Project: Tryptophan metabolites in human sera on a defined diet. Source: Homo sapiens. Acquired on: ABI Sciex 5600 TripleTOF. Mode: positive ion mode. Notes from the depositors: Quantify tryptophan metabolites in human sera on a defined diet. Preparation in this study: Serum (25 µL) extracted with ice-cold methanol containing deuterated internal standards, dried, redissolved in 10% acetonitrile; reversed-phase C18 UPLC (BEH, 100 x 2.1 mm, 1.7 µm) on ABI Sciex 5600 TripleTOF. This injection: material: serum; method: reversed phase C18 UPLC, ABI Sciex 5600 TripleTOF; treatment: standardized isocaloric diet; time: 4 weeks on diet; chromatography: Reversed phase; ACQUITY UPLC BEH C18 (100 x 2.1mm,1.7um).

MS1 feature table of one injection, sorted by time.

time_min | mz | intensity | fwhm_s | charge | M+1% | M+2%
5.52 | 75.049 | 5.9e1 | 30 | - | - | -
5.52 | 85.000 | 5.2e1 | 60 | - | - | -
5.52 | 81.943 | 3.8e1 | 39 | - | - | -
5.52 | 79.004 | 3.8e1 | 30 | - | - | -
5.56 | 190.952 | 2.9e2 | 80 | - | - | -
5.56 | 225.135 | 2.1e2 | 28 | - | - | -
5.56 | 195.139 | 1.8e2 | 14 | - | - | -
5.56 | 187.080 | 1.7e2 | 16 | - | - | -
5.56 | 367.339 | 1.5e2 | 25 | - | - | -
5.56 | 182.980 | 1.3e2 | 30 | - | - | -
5.56 | 253.206 | 1.1e2 | 16 | - | - | -
5.56 | 199.190 | 1.1e2 | 16 | - | - | -
5.56 | 170.112 | 9.9e1 | 14 | - | - | -
5.56 | 171.013 | 8.9e1 | 34 | - | - | -
5.56 | 303.917 | 7.5e1 | 14 | - | - | -
5.56 | 131.939 | 7.3e1 | 18 | - | - | -
5.56 | 221.173 | 7.1e1 | 21 | - | - | -
5.56 | 111.125 | 6.6e1 | 41 | - | - | -
5.56 | 91.512 | 5.7e1 | 9 | - | - | -
5.60 | 107.094 | 5.1e2 | 7 | - | - | -
5.60 | 303.175 | 2.7e2 | 9 | - | - | -
5.60 | 86.067 | 8.8e1 | 28 | - | - | -
5.60 | 177.072 | 7.6e1 | 23 | - | - | -
5.60 | 118.948 | 6.2e1 | 44 | - | - | -
5.60 | 115.096 | 5.1e1 | 21 | - | - | -
5.60 | 100.119 | 5.0e1 | 46 | - | - | -
5.60 | 149.073 | 4.1e1 | 14 | - | - | -
5.64 | 143.119 | 1.2e2 | 21 | - | - | -
5.64 | 100.939 | 1.1e2 | 14 | - | - | -
5.64 | 178.140 | 1.0e2 | 32 | - | - | -
5.64 | 140.001 | 8.4e1 | 39 | - | - | -
5.64 | 282.308 | 6.4e1 | 23 | - | - | -
5.68 | 56.052 | 9.9e1 | 41 | - | - | -
5.68 | 69.016 | 4.6e1 | 37 | - | - | -
5.71 | 113.972 | 5.8e2 | 53 | - | - | -
5.71 | 279.125 | 3.0e2 | 9 | - | - | -
5.71 | 129.080 | 3.0e2 | 11 | - | - | -
5.71 | 229.166 | 2.5e2 | 14 | - | - | -
5.71 | 191.088 | 2.0e2 | 18 | - | - | -
5.71 | 131.979 | 2.0e2 | 12 | - | - | -
5.71 | 267.147 | 1.9e2 | 18 | - | - | -
5.71 | 143.045 | 1.7e2 | 16 | - | - | -
5.71 | 113.116 | 1.6e2 | 14 | - | - | -
5.71 | 174.130 | 1.5e2 | 7 | - | - | -
5.71 | 275.918 | 1.3e2 | 44 | - | - | -
5.71 | 121.038 | 1.1e2 | 44 | - | - | -
5.71 | 141.081 | 1.1e2 | 32 | - | - | -
5.71 | 273.197 | 1.0e2 | 28 | - | - | -
5.71 | 101.067 | 8.9e1 | 25 | - | - | -
5.71 | 82.019 | 6.9e1 | 94 | - | - | -
5.75 | 259.179 | 2.6e2 | 23 | - | - | -
5.75 | 55.937 | 2.1e2 | 53 | - | - | -
5.75 | 223.930 | 8.3e1 | 16 | - | - | -
5.75 | 163.090 | 7.8e1 | 53 | - | - | -
5.75 | 191.954 | 7.5e1 | 18 | - | - | -
5.75 | 133.113 | 5.1e1 | 14 | - | - | -
5.79 | 127.050 | 4.3e2 | 14 | - | - | -
5.79 | 225.281 | 4.3e2 | 11 | - | - | -
5.79 | 115.948 | 2.4e2 | 14 | - | - | -
5.83 | 72.942 | 1.9e2 | 124 | - | - | -
5.83 | 71.934 | 1.8e2 | 41 | - | - | -
5.83 | 68.998 | 4.4e1 | 44 | - | - | -
5.87 | 97.976 | 5.8e2 | 14 | - | - | -
5.87 | 372.144 | 5.7e2 | 14 | - | - | -
5.87 | 208.965 | 5.7e2 | 23 | - | - | -
5.87 | 391.328 | 5.4e2 | 21 | 1 | 22 | -
5.87 | 125.108 | 5.3e2 | 14 | - | - | -
5.87 | 186.975 | 5.1e2 | 48 | - | - | -
5.87 | 136.073 | 5.0e2 | 55 | - | - | -
5.87 | 195.932 | 4.9e2 | 53 | - | - | -
5.87 | 100.964 | 4.7e2 | 21 | - | - | -
5.87 | 156.980 | 4.4e2 | 18 | - | - | -
5.87 | 114.981 | 4.4e2 | 25 | - | - | -
5.87 | 126.976 | 4.0e2 | 14 | - | - | -
5.87 | 181.101 | 3.7e2 | 11 | - | - | -
5.87 | 117.968 | 3.4e2 | 11 | - | - | -
5.87 | 101.972 | 3.0e2 | 11 | - | - | -
5.87 | 175.992 | 2.6e2 | 11 | - | - | -
5.87 | 110.018 | 2.5e2 | 11 | - | - | -
5.87 | 129.982 | 2.2e2 | 14 | - | - | -
5.87 | 199.115 | 2.2e2 | 18 | - | - | -
5.87 | 109.073 | 2.0e2 | 16 | - | - | -
5.87 | 301.176 | 2.0e2 | 28 | - | - | -
5.87 | 107.959 | 2.0e2 | 46 | - | - | -
5.87 | 245.919 | 1.8e2 | 18 | - | - | -
5.87 | 138.000 | 1.8e2 | 18 | - | - | -
5.87 | 135.957 | 1.8e2 | 14 | - | - | -
5.87 | 86.067 | 1.8e2 | 11 | - | - | -
5.87 | 122.974 | 1.7e2 | 18 | - | - | -
5.87 | 112.087 | 1.7e2 | 18 | - | - | -
5.87 | 108.053 | 1.6e2 | 14 | - | - | -
5.87 | 104.016 | 1.6e2 | 14 | - | - | -
5.87 | 103.965 | 1.6e2 | 18 | - | - | -
5.87 | 102.022 | 1.6e2 | 16 | - | - | -
5.87 | 162.013 | 1.5e2 | 30 | - | - | -
5.87 | 85.946 | 1.5e2 | 14 | - | - | -
5.87 | 79.058 | 1.0e2 | 23 | - | - | -
5.87 | 147.127 | 9.5e1 | 131 | - | - | -
5.91 | 149.037 | 5.8e2 | 23 | - | - | -
5.91 | 115.973 | 4.5e2 | 161 | - | - | -
